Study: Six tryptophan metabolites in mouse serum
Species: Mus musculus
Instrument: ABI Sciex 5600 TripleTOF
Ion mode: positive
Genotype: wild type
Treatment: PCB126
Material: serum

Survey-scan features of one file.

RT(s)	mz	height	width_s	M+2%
732	415.3190	7.2e2	17	-
732	464.2836	4.6e2	17	-
732	425.1648	3.7e2	14	-
732	186.2208	3.5e2	57	-
732	345.1470	3.4e2	12	-
732	583.3232	3.3e2	26	-
732	244.1915	2.6e2	45	-
732	383.2067	2.6e2	26	-
732	61.0395	1.9e2	90	-
734	455.3142	9.2e2	12	-
734	467.3208	7.1e2	19	-
734	536.3328	6.9e2	12	-
734	321.1665	4.1e2	17	-
734	211.0935	1.7e2	21	-
737	272.2583	1.5e3	10	-
737	287.1497	7.2e2	62	-
737	485.3241	7.1e2	14	-
737	235.1691	3.5e2	29	-
739	304.1751	1.8e3	10	-
739	332.2085	1.2e3	14	-
739	329.1884	9.9e2	24	-
739	287.1474	6.9e2	17	-
739	487.3042	5.3e2	29	-
739	113.0591	5.2e2	14	-
739	311.1383	4.8e2	12	-
741	348.2013	1.7e3	10	-
741	439.3187	1.1e3	19	-
741	423.1985	6.4e2	26	-
741	149.0221	6.3e2	14	-
741	335.1253	4.2e2	43	-
741	118.0858	3.8e2	126	-
741	393.2976	3.1e2	14	-
741	249.1473	2.6e2	45	-
744	391.2843	1.9e3	12	-
744	233.1527	1.5e3	12	-
744	213.1093	1.5e3	128	-
744	432.2766	1.5e3	12	-
744	215.1247	9.7e2	26	-
744	451.1718	6.9e2	12	-
744	387.2361	6.6e2	40	-
744	279.1568	5.8e2	55	-
744	511.2990	5.3e2	7	-
744	337.2285	4.2e2	33	-
744	313.1411	4.1e2	45	-
744	233.1146	3.7e2	57	-
744	371.1003	3.4e2	26	-
744	303.1571	2.8e2	24	-
744	157.0837	2.0e2	38	-
746	480.2804	2.0e3	14	-
746	552.3298	1.7e3	17	-
746	251.1806	8.3e2	40	-
746	266.1737	7.8e2	14	-
746	505.3313	4.2e2	36	-
746	308.2070	3.4e2	31	-
746	293.1367	2.0e2	24	-
748	524.3052	8.6e2	7	-
748	489.3146	4.3e2	48	-
748	333.2056	4.1e2	40	-
748	369.1867	3.6e2	19	-
748	265.1787	2.6e2	29	-
751	237.1485	2.1e3	14	-
751	239.1633	5.6e2	26	-
751	335.1288	4.9e2	26	-
751	281.1373	4.6e2	12	-
753	408.3083	8.9e2	55	-
753	243.1204	4.2e2	57	-
753	271.1897	4.2e2	45	-
753	337.1976	3.9e2	36	-
753	368.1812	3.3e2	10	-
756	457.3308	1.7e3	33	-
756	476.2789	1.0e3	14	-
756	373.2207	1.0e3	33	-
756	384.3704	6.3e2	29	-
756	293.2039	4.8e2	31	-
756	498.3259	4.1e2	26	-
756	896.5613	2.4e2	26	-
756	90.5065	2.2e2	62	-
758	285.2048	8.9e2	21	-
758	381.3526	5.1e2	40	-
758	472.3137	3.9e2	12	-
758	269.1367	3.6e2	33	-
758	425.1687	3.4e2	19	-
758	297.1420	2.2e2	12	-
760	325.1980	1.3e3	12	-
760	453.3352	6.4e2	10	-
760	263.1623	5.9e2	26	-
760	848.5615	5.2e2	17	-
760	335.2160	5.1e2	24	-
760	293.1724	5.0e2	12	-
760	236.1643	4.7e2	52	-
760	247.1683	2.7e2	21	-
763	471.3452	1.2e3	17	-
763	414.3197	7.5e2	10	-
763	313.1621	6.3e2	57	-
763	392.2862	4.9e2	43	-
765	311.1846	1.7e3	7	-
765	394.2941	1.7e3	14	-
765	333.1676	8.3e2	14	-
765	257.1358	4.8e2	109	-
765	387.2333	4.0e2	14	-
765	309.2278	4.0e2	52	-
765	209.1532	3.0e2	29	-
765	255.1203	2.9e2	93	-
767	584.3315	8.5e2	12	-
767	463.3060	7.9e2	17	-
767	369.2245	7.7e2	45	-
767	311.2207	7.2e2	45	-
767	701.5589	6.5e2	24	-
767	305.1726	6.5e2	45	-
767	362.2533	6.4e2	12	-
767	241.1048	4.3e2	57	-
767	583.3233	4.1e2	19	-
767	341.1598	3.9e2	36	-
770	485.3152	9.5e2	12	-
770	281.1724	8.3e2	10	-
770	329.1922	7.7e2	29	-
770	162.0759	4.8e2	100	-
770	327.1784	3.8e2	45	-
770	459.2607	3.5e2	14	-
770	347.1738	3.4e2	14	-
770	309.1668	3.2e2	19	-
770	128.9592	3.0e2	19	-
770	319.1871	2.5e2	12	-
772	455.3154	9.3e2	17	-
772	235.1674	5.4e2	21	-
772	361.1978	3.5e2	19	-
775	447.3071	1.4e3	12	-
775	534.3190	7.4e2	36	-
775	469.2928	7.2e2	14	-
775	393.2251	5.6e2	50	-
775	331.2624	4.5e2	19	-
775	503.3337	3.9e2	19	-
777	585.3359	8.2e2	26	-
777	327.2148	7.2e2	36	-
777	606.3169	5.9e2	26	-
777	357.1928	4.9e2	19	-
777	217.1048	4.4e2	59	-
777	140.0678	4.1e2	74	-
777	85.9403	2.9e2	45	-
779	469.3305	1.4e3	7	-
779	449.3250	9.4e2	19	-
779	827.5393	8.9e2	17	-
779	349.2005	7.8e2	50	-
779	852.5494	5.9e2	29	-
779	355.2478	5.3e2	33	-
779	803.5383	4.6e2	19	-
779	323.1829	4.3e2	55	-
779	586.3473	4.0e2	14	-
779	445.2395	3.6e2	21	-
782	569.3394	1.2e3	21	-
782	536.3356	8.9e2	14	-
782	211.1324	7.8e2	31	-
782	425.3083	6.7e2	38	-
782	309.2265	5.5e2	26	-
782	471.3086	4.7e2	10	-
782	365.2265	3.6e2	19	-
784	295.1884	1.1e3	19	-
784	279.1934	6.5e2	24	-
784	308.2666	5.4e2	17	-
784	426.3039	4.9e2	43	-
784	243.1227	4.9e2	29	-
786	307.2630	1.5e3	24	-
786	331.2084	8.8e2	40	-
786	389.2528	7.5e2	81	-
786	307.1870	6.7e2	48	-
786	801.5771	5.8e2	19	-
786	277.1778	4.0e2	52	-
789	279.2317	1.1e3	24	-
789	764.5535	1.1e3	10	-
789	767.5400	9.2e2	21	-
789	628.3618	8.1e2	12	-
789	826.5859	7.3e2	19	-
789	369.2275	7.0e2	17	-
789	301.1615	5.9e2	45	-
789	473.3198	5.2e2	17	-
789	329.2278	4.4e2	24	-
791	167.0700	2.1e3	10	-
791	701.5594	1.6e3	57	-
791	498.3400	1.1e3	19	-
791	305.1677	8.0e2	24	-
791	273.1666	7.7e2	76	-
791	108.0802	5.4e2	62	-
791	397.7534	4.3e2	12	-
794	525.3608	7.8e2	17	-
796	700.5725	1.2e3	40	-
796	769.5556	7.9e2	12	-
796	690.5030	7.6e2	19	-
796	742.5822	7.3e2	24	-
796	739.5075	6.6e2	33	-
798	768.5742	1.7e3	19	-
798	766.5317	1.5e3	14	-
798	514.2901	1.5e3	24	-
798	748.5279	1.2e3	31	-
798	351.2147	9.4e2	69	-
798	265.1775	7.2e2	19	-
798	271.1518	6.3e2	55	-
801	829.5534	1.9e3	38	-
801	788.5497	1.9e3	12	-
801	122.0960	1.7e3	97	-
801	744.4519	1.7e3	17	-
